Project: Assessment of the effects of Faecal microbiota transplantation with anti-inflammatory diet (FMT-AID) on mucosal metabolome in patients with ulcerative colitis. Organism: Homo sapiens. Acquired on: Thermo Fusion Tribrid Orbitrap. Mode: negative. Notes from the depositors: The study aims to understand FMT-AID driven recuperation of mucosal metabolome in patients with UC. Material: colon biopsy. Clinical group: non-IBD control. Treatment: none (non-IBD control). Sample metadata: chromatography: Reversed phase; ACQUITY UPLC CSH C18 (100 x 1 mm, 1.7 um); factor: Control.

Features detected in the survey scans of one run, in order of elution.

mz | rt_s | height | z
441.127 | 715 | 1.5e4 | -
115.907 | 715 | 1.5e4 | -
572.292 | 715 | 1.4e4 | -
660.369 | 715 | 1.0e4 | -
259.020 | 715 | 1.0e4 | -
300.152 | 715 | 9.9e3 | -
244.948 | 715 | 9.8e3 | -
621.306 | 715 | 9.3e3 | -
249.032 | 715 | 8.5e3 | -
379.156 | 717 | 5.4e4 | 1
133.923 | 717 | 5.3e4 | -
148.919 | 717 | 3.6e4 | -
187.942 | 717 | 9.7e3 | -
198.923 | 719 | 8.8e4 | -
372.902 | 719 | 8.3e4 | -
172.991 | 719 | 4.6e4 | -
156.930 | 719 | 4.0e4 | -
158.928 | 719 | 3.1e4 | -
268.907 | 719 | 2.6e4 | -
130.929 | 719 | 2.6e4 | -
390.874 | 719 | 2.5e4 | -
302.634 | 719 | 2.3e4 | -
500.278 | 719 | 2.1e4 | -
333.135 | 719 | 1.9e4 | -
138.869 | 719 | 1.9e4 | -
112.940 | 719 | 1.8e4 | -
330.878 | 719 | 1.7e4 | -
174.827 | 719 | 1.7e4 | -
258.878 | 719 | 1.6e4 | -
156.996 | 719 | 1.5e4 | -
104.929 | 719 | 1.3e4 | -
288.937 | 719 | 1.1e4 | -
336.894 | 719 | 1.1e4 | -
117.936 | 719 | 1.1e4 | -
83.931 | 719 | 9.8e3 | -
180.862 | 720 | 8.2e4 | -
117.919 | 720 | 6.8e4 | -
154.933 | 720 | 6.8e4 | -
178.865 | 720 | 6.0e4 | -
136.872 | 720 | 5.6e4 | -
200.920 | 720 | 5.2e4 | -
367.159 | 720 | 4.3e4 | -
266.910 | 720 | 4.2e4 | -
190.891 | 720 | 3.9e4 | -
188.894 | 720 | 3.5e4 | -
110.943 | 720 | 3.5e4 | -
202.918 | 720 | 3.4e4 | -
144.904 | 720 | 2.7e4 | -
365.140 | 720 | 2.6e4 | -
182.859 | 720 | 2.5e4 | -
328.881 | 720 | 2.3e4 | -
146.901 | 720 | 2.3e4 | -
334.898 | 720 | 1.9e4 | -
138.871 | 720 | 1.8e4 | -
182.861 | 720 | 1.8e4 | -
270.906 | 720 | 1.8e4 | -
316.135 | 720 | 1.5e4 | -
402.885 | 720 | 1.3e4 | -
192.890 | 720 | 1.3e4 | -
68.996 | 720 | 1.1e4 | -
140.868 | 720 | 1.1e4 | -
145.942 | 720 | 1.0e4 | -
427.111 | 720 | 7.6e3 | -
170.833 | 722 | 1.1e5 | -
102.932 | 722 | 7.0e4 | -
168.836 | 722 | 7.0e4 | -
172.830 | 722 | 5.7e4 | -
134.875 | 722 | 5.5e4 | -
262.912 | 722 | 2.4e4 | -
256.881 | 722 | 1.9e4 | -
159.947 | 722 | 1.4e4 | -
245.565 | 722 | 1.3e4 | -
184.858 | 722 | 1.3e4 | -
570.847 | 722 | 1.0e4 | -
304.040 | 722 | 9.7e3 | -
166.998 | 722 | 9.4e3 | -
124.894 | 722 | 7.3e3 | -
260.916 | 724 | 5.5e4 | -
154.974 | 724 | 5.4e4 | -
328.904 | 724 | 3.7e4 | -
315.127 | 724 | 2.6e4 | -
243.947 | 724 | 2.4e4 | -
172.832 | 724 | 2.1e4 | -
396.891 | 724 | 1.9e4 | -
328.890 | 724 | 1.8e4 | -
458.862 | 724 | 1.7e4 | -
115.923 | 724 | 1.4e4 | -
246.937 | 724 | 1.1e4 | -
434.872 | 724 | 1.0e4 | -
246.075 | 726 | 6.5e4 | 2
440.889 | 726 | 5.2e4 | -
260.902 | 726 | 3.4e4 | -
166.994 | 726 | 2.9e4 | -
112.051 | 726 | 2.2e4 | -
240.075 | 726 | 2.1e4 | -
100.926 | 726 | 1.9e4 | -
259.934 | 726 | 1.9e4 | -
136.894 | 726 | 1.6e4 | -
330.899 | 726 | 1.4e4 | -
246.062 | 726 | 1.3e4 | -
